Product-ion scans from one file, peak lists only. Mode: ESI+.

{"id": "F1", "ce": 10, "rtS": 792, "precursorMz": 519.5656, "ms2": [[261.144, 1], [370.124, 2], [501.219, 3], [513.562, 4], [513.896, 6], [514.230, 3], [519.565, 100]]}

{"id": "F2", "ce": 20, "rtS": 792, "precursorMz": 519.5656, "ms2": [[215.139, 26], [243.134, 18], [264.268, 24], [370.124, 12], [502.498, 21], [513.562, 100], [513.896, 81], [514.229, 41], [514.563, 12], [519.565, 65]]}

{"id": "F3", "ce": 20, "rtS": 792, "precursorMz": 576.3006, "ms2": [[70.063, 32], [405.234, 20], [453.760, 17], [454.262, 9], [459.719, 68], [460.220, 27], [536.756, 100], [537.258, 57], [537.759, 15], [576.302, 9]]}

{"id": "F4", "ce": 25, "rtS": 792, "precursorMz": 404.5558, "ms2": [[60.044, 47], [86.096, 73], [110.071, 25], [130.065, 24], [166.061, 20], [173.128, 38], [175.119, 50], [251.150, 72], [288.203, 100], [401.287, 44]]}

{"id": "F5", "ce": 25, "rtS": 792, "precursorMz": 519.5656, "ms2": [[86.097, 36], [102.055, 37], [166.053, 44], [197.128, 63], [215.139, 84], [243.134, 36], [264.269, 100], [502.498, 89], [513.562, 68], [513.896, 53]]}

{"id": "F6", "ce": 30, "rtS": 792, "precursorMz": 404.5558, "ms2": [[60.044, 55], [86.096, 100], [110.071, 50], [130.065, 33], [166.061, 41], [173.128, 52], [175.119, 81], [251.150, 90], [288.203, 94], [401.287, 37]]}

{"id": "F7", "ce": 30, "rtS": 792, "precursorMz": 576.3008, "ms2": [[70.063, 100], [86.094, 20], [155.080, 18], [178.030, 46], [379.676, 19], [401.152, 23], [459.719, 51], [460.220, 20], [510.230, 22], [542.304, 14]]}

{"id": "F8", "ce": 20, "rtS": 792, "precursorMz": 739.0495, "ms2": [[711.035, 34], [711.369, 43], [711.702, 28], [721.039, 60], [721.373, 70], [721.707, 44], [733.045, 75], [733.380, 80], [733.714, 45], [739.049, 100]]}

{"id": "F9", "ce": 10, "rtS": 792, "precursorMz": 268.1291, "ms2": [[114.054, 9], [131.081, 100], [132.084, 4], [176.070, 5], [203.092, 13], [203.903, 6], [221.092, 5], [226.954, 6], [244.965, 16], [268.129, 48]]}

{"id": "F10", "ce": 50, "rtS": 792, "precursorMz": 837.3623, "ms2": [[84.045, 23], [84.081, 10], [86.097, 19], [88.040, 29], [102.055, 10], [120.081, 100], [129.103, 7], [141.066, 7], [169.061, 16], [235.108, 7]]}

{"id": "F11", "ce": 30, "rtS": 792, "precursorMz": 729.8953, "ms2": [[70.065, 73], [72.081, 64], [155.081, 23], [169.133, 47], [173.128, 100], [197.128, 56], [201.123, 93], [228.134, 43], [254.150, 26], [300.192, 19]]}

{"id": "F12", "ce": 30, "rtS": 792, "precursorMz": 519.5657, "ms2": [[84.045, 43], [86.097, 61], [101.071, 44], [102.055, 55], [166.053, 36], [197.129, 95], [215.139, 75], [243.134, 29], [264.269, 100], [502.498, 99]]}

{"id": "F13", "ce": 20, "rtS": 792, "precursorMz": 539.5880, "ms2": [[70.063, 10], [155.080, 5], [263.138, 10], [464.214, 5], [488.229, 22], [488.563, 18], [488.898, 6], [533.584, 4], [533.918, 2], [539.588, 100]]}

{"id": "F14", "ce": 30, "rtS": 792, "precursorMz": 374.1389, "ms2": [[159.982, 20], [184.018, 34], [186.034, 15], [196.018, 18], [198.034, 11], [202.029, 33], [214.029, 100], [215.037, 23], [216.044, 37], [233.047, 23]]}

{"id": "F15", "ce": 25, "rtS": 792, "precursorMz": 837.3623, "ms2": [[120.081, 100], [129.102, 24], [233.165, 30], [261.160, 36], [284.088, 30], [302.099, 46], [320.124, 24], [403.161, 41], [421.172, 31], [431.156, 36]]}

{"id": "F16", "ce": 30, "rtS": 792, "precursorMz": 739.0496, "ms2": [[70.066, 21], [86.097, 100], [102.055, 28], [110.072, 38], [132.102, 49], [169.098, 20], [247.129, 57], [439.194, 36], [552.278, 26], [657.347, 14]]}

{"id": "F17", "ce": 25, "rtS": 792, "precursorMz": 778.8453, "ms2": [[696.321, 9], [696.824, 7], [737.841, 4], [746.845, 21], [747.347, 14], [747.847, 4], [769.839, 18], [770.340, 12], [770.841, 4], [778.844, 100]]}

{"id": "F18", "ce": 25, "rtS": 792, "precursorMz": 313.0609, "ms2": [[91.054, 19], [173.997, 39], [217.987, 19], [218.995, 100], [220.906, 31], [235.998, 18], [238.916, 18], [242.024, 33], [248.901, 82], [266.911, 39]]}

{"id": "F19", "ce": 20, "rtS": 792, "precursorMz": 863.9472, "ms2": [[80.944, 3], [104.104, 3], [134.999, 3], [298.148, 2], [510.229, 4], [609.298, 4], [655.388, 5], [819.421, 2], [819.922, 2], [863.946, 100]]}

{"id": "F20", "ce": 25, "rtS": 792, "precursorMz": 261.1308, "ms2": [[120.081, 2], [219.898, 1], [237.908, 4], [261.131, 100]]}

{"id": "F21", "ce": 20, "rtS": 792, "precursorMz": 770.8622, "ms2": [[101.071, 2], [166.053, 2], [738.863, 4], [739.363, 2], [741.414, 2], [753.840, 1], [761.856, 8], [762.357, 5], [762.852, 4], [770.862, 100]]}

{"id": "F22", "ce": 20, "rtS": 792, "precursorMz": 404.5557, "ms2": [[60.044, 37], [86.096, 59], [173.128, 36], [175.119, 31], [251.150, 43], [271.177, 15], [288.203, 100], [360.858, 15], [398.886, 19], [401.287, 52]]}

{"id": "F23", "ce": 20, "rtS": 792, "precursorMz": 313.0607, "ms2": [[91.054, 18], [217.987, 19], [218.995, 36], [235.998, 19], [242.024, 24], [248.900, 100], [266.911, 45], [273.042, 24], [290.044, 26], [291.053, 17]]}

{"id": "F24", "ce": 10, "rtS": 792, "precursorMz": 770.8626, "ms2": [[770.861, 100], [771.240, 1]]}

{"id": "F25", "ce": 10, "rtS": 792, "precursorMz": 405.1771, "ms2": [[176.069, 2], [221.091, 2], [289.117, 5], [306.144, 20], [307.147, 1], [341.236, 1], [341.882, 1], [363.789, 4], [381.800, 7], [405.176, 100]]}

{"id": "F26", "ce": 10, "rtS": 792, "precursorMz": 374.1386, "ms2": [[214.029, 5], [326.117, 1], [330.115, 1], [334.159, 1], [344.128, 2], [351.970, 1], [355.284, 1], [356.128, 2], [374.138, 100]]}

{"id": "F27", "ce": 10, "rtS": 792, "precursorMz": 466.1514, "ms2": [[104.106, 8], [466.152, 100]]}

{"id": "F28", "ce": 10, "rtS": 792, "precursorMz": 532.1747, "ms2": [[532.174, 100]]}

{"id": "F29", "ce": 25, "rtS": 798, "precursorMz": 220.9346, "ms2": [[56.964, 15], [84.959, 20], [90.976, 100], [97.991, 14], [114.971, 50], [116.002, 29], [134.012, 47], [174.985, 53], [175.028, 25], [198.001, 39]]}

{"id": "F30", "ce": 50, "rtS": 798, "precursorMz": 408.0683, "ms2": [[209.071, 7], [226.032, 100], [227.035, 9], [237.102, 7], [242.051, 14], [243.058, 38], [267.059, 5], [269.074, 13], [310.101, 6], [328.111, 22]]}

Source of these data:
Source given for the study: Homo sapiens
Project: Recurrent unidentified spectra of human plasma (consensus spectra)
